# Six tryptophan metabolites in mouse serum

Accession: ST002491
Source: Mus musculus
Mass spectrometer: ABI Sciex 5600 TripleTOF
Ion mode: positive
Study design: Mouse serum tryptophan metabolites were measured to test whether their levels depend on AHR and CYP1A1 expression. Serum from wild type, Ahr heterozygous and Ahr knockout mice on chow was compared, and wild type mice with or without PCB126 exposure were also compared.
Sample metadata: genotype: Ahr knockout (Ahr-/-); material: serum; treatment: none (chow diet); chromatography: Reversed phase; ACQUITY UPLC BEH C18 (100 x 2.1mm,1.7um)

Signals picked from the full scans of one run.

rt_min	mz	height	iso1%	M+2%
0.22	275.162	7.5e1	-	-
0.22	285.847	4.3e1	-	-
0.22	135.926	3.5e1	-	-
0.22	139.037	3.4e1	-	-
0.30	312.842	1.0e2	-	-
0.30	114.090	6.8e1	-	-
0.30	279.858	5.3e1	-	-
0.30	195.102	4.4e1	-	-
0.35	285.881	4.0e1	-	-
0.39	196.913	4.3e1	-	-
0.39	75.026	3.2e1	-	-
0.39	185.927	2.7e1	-	-
0.43	245.892	9.6e1	-	-
0.43	296.858	6.7e1	-	-
0.43	260.887	4.2e1	-	-
0.43	143.082	4.1e1	-	-
0.52	341.097	1.1e2	-	-
0.52	223.910	8.5e1	-	-
0.52	110.059	3.6e1	-	-
0.52	116.107	2.6e1	-	-
0.56	301.140	1.5e2	-	-
0.56	257.247	1.1e2	-	-
0.56	140.960	1.0e2	-	-
0.56	298.238	8.8e1	-	-
0.56	165.092	7.8e1	-	-
0.56	164.919	5.2e1	-	-
0.56	113.940	4.1e1	-	-
0.56	115.962	3.3e1	-	-
0.61	241.883	1.4e2	-	-
0.61	332.280	1.1e2	-	-
0.61	185.115	1.0e2	-	-
0.61	301.075	9.5e1	-	-
0.61	341.092	7.5e1	-	-
0.61	327.077	6.1e1	-	-
0.61	69.009	6.0e1	-	-
0.65	259.888	2.0e2	-	-
0.65	295.841	1.1e2	-	-
0.65	184.059	8.3e1	-	-
0.65	183.076	7.9e1	-	-
0.69	135.944	4.0e1	-	-
0.74	90.946	3.3e1	-	-
0.78	359.202	7.3e1	-	-
0.78	195.102	5.6e1	-	-
0.78	114.956	5.6e1	-	-
0.82	294.863	1.4e2	-	-
0.82	126.967	1.1e2	-	-
1.04	219.083	6.0e2	-	-
1.12	97.028	1.2e3	-	-
1.12	276.120	1.1e3	-	-
1.17	98.984	4.1e2	-	-
1.17	355.071	3.7e2	-	-
1.21	267.058	5.2e2	-	-
1.25	190.992	6.0e2	-	-
1.25	133.060	3.0e2	-	-
1.25	500.980	2.2e2	-	-
1.30	62.989	8.5e2	-	-
1.30	302.118	7.4e2	-	-
1.30	78.777	5.9e2	-	-
1.30	164.921	5.6e2	-	-
1.30	157.034	5.4e2	-	-
1.30	65.993	4.6e2	-	-
1.30	247.513	3.6e2	-	-
1.30	391.288	3.5e2	-	-
1.30	211.070	3.1e2	-	-
1.30	359.939	2.9e2	-	-
1.30	332.960	2.6e2	-	-
1.30	62.018	2.6e2	-	-
1.30	155.044	2.6e2	-	-
1.30	112.050	2.0e2	-	-
1.34	296.088	2.3e2	-	-
1.34	203.137	2.1e2	-	-
1.34	149.022	1.7e2	-	-
1.38	270.958	3.2e2	-	-
1.43	135.002	4.1e2	-	-
1.43	176.128	3.9e2	-	-
1.43	189.124	3.2e2	-	-
1.43	55.054	2.5e2	-	-
1.43	113.034	2.5e2	-	-
1.47	130.085	1.1e3	-	-
1.47	159.119	6.2e2	-	-
1.47	115.051	5.5e2	-	-
1.47	106.809	5.5e2	-	-
1.47	171.076	4.8e2	-	-
1.47	113.963	4.1e2	-	-
1.47	81.613	2.2e2	-	-
1.51	177.993	4.7e2	-	-
1.51	371.099	4.7e2	-	-
1.51	208.277	4.5e2	-	-
1.56	290.978	6.0e2	-	-
1.56	407.239	4.4e2	-	-
1.56	314.123	3.7e2	-	-
1.60	234.989	1.2e3	-	-
1.60	324.015	6.3e2	-	-
1.60	427.015	6.2e2	-	-
1.60	159.027	6.1e2	-	-
1.60	188.984	5.8e2	-	-
1.60	309.050	4.8e2	-	-
1.60	53.013	4.2e2	-	-
1.60	171.027	4.1e2	-	-
1.60	113.021	3.2e2	-	-
1.60	187.070	2.4e2	-	-
1.60	131.033	1.1e2	-	-
1.64	291.986	1.2e3	-	-
1.64	308.090	1.1e3	-	-
1.64	104.052	9.3e2	-	-
1.64	333.982	8.8e2	-	-
1.64	56.049	4.6e2	-	-
1.64	292.994	3.1e2	-	-
1.64	282.932	2.7e2	-	-
1.64	245.982	2.6e2	-	-
1.64	147.028	2.2e2	-	-
1.64	116.962	2.1e2	-	-
1.64	110.975	1.1e2	-	-
1.69	407.041	9.9e2	-	-
1.69	139.002	8.2e2	-	-
1.69	393.982	8.1e2	-	-
1.69	304.149	7.5e2	-	-
1.69	129.018	5.5e2	-	-
1.69	148.043	4.5e2	-	-
1.69	190.964	4.4e2	-	-
1.69	172.040	4.0e2	-	-
1.69	451.004	3.4e2	-	-
1.69	111.008	3.2e2	-	-
1.69	391.973	2.4e2	-	-
1.69	323.979	2.3e2	-	-
1.73	302.120	1.2e3	-	-
1.73	287.980	5.0e2	-	-
1.73	334.965	3.3e2	-	-
1.73	68.997	1.8e2	-	-
1.73	144.957	1.7e2	-	-
1.77	242.159	3.3e2	-	-
1.77	201.955	3.1e2	-	-
1.77	110.034	2.3e2	-	-
1.77	55.008	1.3e2	-	-
1.81	343.160	4.6e2	-	-
1.81	357.132	2.4e2	-	-
1.81	331.001	2.2e2	-	-
1.81	161.094	1.4e2	-	-
1.86	204.062	1.2e3	-	-
1.86	278.572	1.1e3	-	-
1.86	160.133	6.7e2	-	-
1.86	84.044	5.5e2	-	-
1.86	245.077	3.2e2	-	-
1.86	258.108	3.1e2	-	-
1.90	332.097	5.7e2	-	-
1.90	410.006	5.2e2	-	-
1.90	162.075	2.9e2	-	-
1.90	299.124	2.7e2	-	-
1.90	313.141	2.1e2	-	-
1.90	341.097	1.7e2	-	-
1.94	241.154	1.3e3	-	-
1.94	335.122	3.1e2	-	-
1.94	140.067	2.8e2	-	-
1.94	208.065	2.4e2	-	-
1.94	113.107	1.1e2	-	-
1.99	428.078	1.2e3	-	-
1.99	129.064	6.3e2	-	-
2.03	127.037	3.6e2	-	-
2.07	185.041	3.4e2	-	-
2.07	164.072	1.7e2	-	-
2.07	82.996	7.4e1	-	-
2.12	191.081	5.2e2	-	-
2.12	348.071	1.6e2	-	-
2.12	114.091	7.7e1	-	-
2.16	390.009	2.5e2	-	-
2.16	182.984	1.9e2	-	-
2.20	131.929	3.1e2	-	-
2.20	142.938	2.9e2	-	-
2.20	122.963	1.9e2	-	-
2.20	130.083	9.2e1	-	-
2.25	221.092	1.1e3	-	-
2.25	258.133	4.4e2	-	-
2.25	323.006	2.3e2	-	-
2.25	392.287	1.7e2	-	-
2.25	55.934	1.2e2	-	-
2.29	163.076	1.3e2	-	-
2.29	149.023	1.3e2	-	-
2.29	132.077	8.5e1	-	-
2.33	398.069	4.0e2	-	-
2.33	140.068	2.5e2	-	-
2.33	161.095	1.3e2	-	-
2.33	128.970	9.4e1	-	-
2.33	110.007	8.6e1	-	-
2.33	336.125	8.6e1	-	-
2.33	55.012	6.1e1	-	-
2.33	154.966	5.8e1	-	-
2.38	75.025	4.5e2	-	-
2.38	149.019	4.2e2	-	-
2.38	199.999	2.1e2	-	-
2.38	185.115	1.6e2	-	-
2.38	127.037	1.6e2	-	-
2.38	413.265	1.5e2	-	-
2.38	72.936	1.3e2	-	-
2.38	332.960	1.3e2	-	-
2.38	359.201	1.0e2	-	-
2.42	144.065	1.8e2	-	-
2.42	332.095	1.1e2	-	-
2.42	182.963	8.7e1	-	-
2.42	133.926	8.5e1	-	-
2.42	233.981	7.1e1	-	-
2.51	351.155	6.2e2	22	-
2.51	199.057	4.0e2	-	-
2.51	87.044	3.4e2	-	-
2.51	203.971	2.2e2	-	-
2.51	328.089	2.1e2	-	-
2.51	131.968	5.0e1	-	-
2.51	98.961	3.8e1	-	-
2.55	655.169	2.7e2	-	-
2.55	245.150	1.2e2	-	-
2.55	363.074	4.7e1	-	-
2.59	55.007	1.4e2	-	-
2.59	169.047	8.3e1	-	-
2.59	145.954	6.4e1	-	-
2.59	75.044	3.6e1	-	-
2.64	160.075	7.3e2	-	-
2.64	291.950	1.3e2	-	-
2.64	232.907	5.9e1	-	-
2.64	145.929	5.5e1	-	-
2.64	69.044	2.6e1	-	-
2.68	141.958	1.1e3	-	-
2.68	97.968	3.9e2	-	-
2.68	290.134	1.8e2	-	-
2.68	177.948	1.2e2	-	-
2.68	258.886	1.1e2	-	-
2.68	279.092	1.1e2	-	-
2.68	341.093	9.1e1	-	-
2.68	389.808	8.3e1	-	-
2.68	53.844	6.7e1	-	-
2.68	275.889	6.7e1	-	-
2.68	147.073	6.4e1	-	-
2.68	257.247	5.0e1	-	-
2.72	193.921	2.3e2	-	-
2.72	210.923	1.6e2	-	-
2.72	132.075	9.6e1	-	-
2.72	223.063	8.8e1	-	-
2.72	343.913	7.7e1	-	-
2.72	361.232	6.8e1	-	-
2.72	99.968	6.3e1	-	-
2.72	153.057	5.6e1	-	-
2.72	115.963	5.4e1	-	-
2.72	271.263	4.3e1	-	-
2.72	297.082	4.1e1	-	-
2.72	80.050	3.7e1	-	-
2.76	113.106	2.6e2	-	-
2.76	382.837	2.0e2	-	-
2.76	141.052	2.0e2	-	-
2.76	393.299	1.7e2	-	-
2.76	384.311	1.6e2	-	-
2.76	139.963	1.3e2	-	-
2.76	136.921	1.2e2	-	-
2.76	206.103	1.2e2	-	-
2.76	306.852	1.1e2	-	-
2.76	280.994	9.4e1	-	-
2.76	285.280	9.0e1	-	-
2.76	204.055	8.7e1	-	-
2.76	171.063	8.5e1	-	-
2.76	56.942	8.1e1	-	-
2.76	123.054	7.6e1	-	-
2.76	55.012	6.6e1	-	-
2.76	272.883	6.3e1	-	-
2.76	316.986	5.4e1	-	-
2.76	177.056	5.1e1	-	-
2.81	243.083	6.4e2	-	-
2.81	340.160	3.1e2	-	-
2.81	211.058	2.2e2	-	-
2.81	190.932	1.6e2	-	-
2.81	436.342	1.4e2	-	-
2.81	262.888	1.2e2	-	-
2.81	116.070	1.1e2	-	-
2.81	84.959	1.1e2	-	-
2.81	101.059	9.8e1	-	-
2.81	355.068	9.5e1	-	-
2.81	88.075	5.6e1	-	-
2.85	332.957	1.1e2	-	-
2.85	217.986	5.1e1	-	-
2.89	313.871	1.3e2	-	-
2.89	110.960	5.0e1	-	-
2.89	77.343	4.0e1	-	-
2.94	367.149	5.2e2	-	-
2.94	217.116	1.9e2	-	-
2.94	195.914	1.9e2	-	-
2.94	119.087	1.4e2	-	-
2.94	239.100	1.4e2	-	-
2.94	313.867	1.2e2	-	-
2.94	383.841	6.9e1	-	-
2.94	290.886	6.6e1	-	-
2.94	167.917	5.7e1	-	-
2.94	129.052	5.2e1	-	-
2.98	234.946	2.5e2	-	-
2.98	143.957	2.3e2	-	-
2.98	191.937	1.3e2	-	-
2.98	134.081	1.1e2	-	-
2.98	446.115	9.3e1	-	-
2.98	159.963	9.3e1	-	-
2.98	62.866	8.9e1	-	-
2.98	102.091	5.3e1	-	-
2.98	72.080	3.7e1	-	-
3.02	358.200	1.7e2	-	-
3.02	310.848	1.1e2	-	-
3.02	156.964	1.0e2	-	-
3.02	59.049	9.4e1	-	-
3.02	71.929	7.8e1	-	-
3.02	201.957	7.2e1	-	-
3.02	344.923	6.3e1	-	-
3.02	158.082	5.3e1	-	-
3.07	136.075	3.0e2	-	-
3.07	275.110	1.8e2	-	-
3.07	204.123	1.6e2	-	-
3.07	114.970	1.4e2	-	-
3.07	385.825	1.2e2	-	-
3.07	139.987	4.1e1	-	-
3.11	194.117	4.3e2	-	-
3.11	211.058	2.2e2	-	-
3.11	146.060	1.3e2	-	-
3.15	140.068	4.3e2	-	-
3.15	160.075	1.7e2	-	-
3.20	91.053	3.5e2	-	-
3.20	182.079	2.3e2	-	-
3.20	372.102	1.6e2	-	-
3.24	199.108	7.1e2	-	-
3.24	120.045	4.8e2	-	-
3.24	127.039	3.7e2	-	-
3.24	122.094	3.5e2	-	-
3.24	313.145	3.0e2	-	-
3.24	221.092	2.1e2	-	-
3.24	124.965	1.9e2	-	-
3.24	173.077	1.9e2	-	-
3.24	60.044	1.2e2	-	-
3.28	311.075	1.0e3	-	-
3.28	375.189	1.8e2	-	-
3.28	82.997	1.6e2	-	-
3.33	185.078	3.5e2	-	-
3.33	392.284	1.9e2	-	-
3.33	55.010	1.4e2	-	-
3.37	297.145	1.2e3	23	-
3.37	127.073	1.0e3	-	-
3.37	53.013	3.8e2	-	-
3.37	164.920	2.8e2	-	-
3.37	306.852	9.7e1	-	-
3.37	436.340	7.9e1	-	-
3.41	505.102	5.9e2	-	-
3.41	359.193	5.5e2	-	-
3.41	257.099	1.5e2	-	-
3.46	335.133	3.8e2	-	-
3.46	199.095	2.0e2	-	-
3.46	336.131	1.6e2	-	-
3.46	371.098	8.7e1	-	-
3.50	185.081	7.4e2	-	-
3.50	374.144	3.2e2	-	-
3.50	167.070	2.4e2	-	-
3.50	121.065	1.8e2	-	-
3.50	345.023	1.6e2	-	-
3.50	98.961	4.6e1	-	-
3.54	102.091	1.7e2	-	-
3.54	384.311	9.8e1	-	-
3.54	311.124	8.5e1	-	-
3.54	142.961	8.3e1	-	-
3.54	159.964	7.4e1	-	-
3.54	393.300	6.3e1	-	-
3.54	159.113	5.6e1	-	-
3.54	139.963	4.9e1	-	-
3.54	81.937	4.8e1	-	-
3.58	193.920	1.8e2	-	-
3.58	180.064	1.5e2	-	-
3.58	55.007	1.4e2	-	-
3.58	413.265	1.2e2	-	-
3.58	195.914	1.2e2	-	-
3.58	427.091	1.2e2	-	-
3.58	184.986	9.8e1	-	-
3.58	204.123	8.4e1	-	-
3.58	145.929	8.2e1	-	-
3.58	223.062	6.7e1	-	-
3.58	156.964	6.5e1	-	-
3.63	279.134	1.3e3	-	-
3.63	155.070	7.4e2	-	-
3.63	195.122	5.7e2	-	-
3.63	173.081	2.8e2	-	-
3.63	336.157	2.1e2	-	-
3.63	376.170	2.0e2	-	-
3.63	274.013	1.7e2	-	-
3.63	255.059	1.4e2	-	-
3.67	255.134	4.6e2	-	-
3.67	182.082	3.5e2	-	-
3.67	201.075	2.8e2	-	-
3.67	210.924	1.4e2	-	-
3.67	392.288	1.3e2	-	-
3.67	177.948	8.7e1	-	-
3.67	185.115	7.4e1	-	-
3.67	154.967	6.2e1	-	-
3.67	145.050	6.0e1	-	-
3.67	56.941	3.7e1	-	-
3.71	157.084	1.9e2	-	-
3.71	361.236	8.9e1	-	-
3.71	115.962	4.2e1	-	-
3.76	194.081	5.7e2	-	-
3.76	165.055	5.2e2	-	-
3.76	310.116	5.9e1	-	-
3.80	197.078	4.6e2	-	-
3.80	217.987	2.3e2	-	-
3.80	133.927	5.9e1	-	-
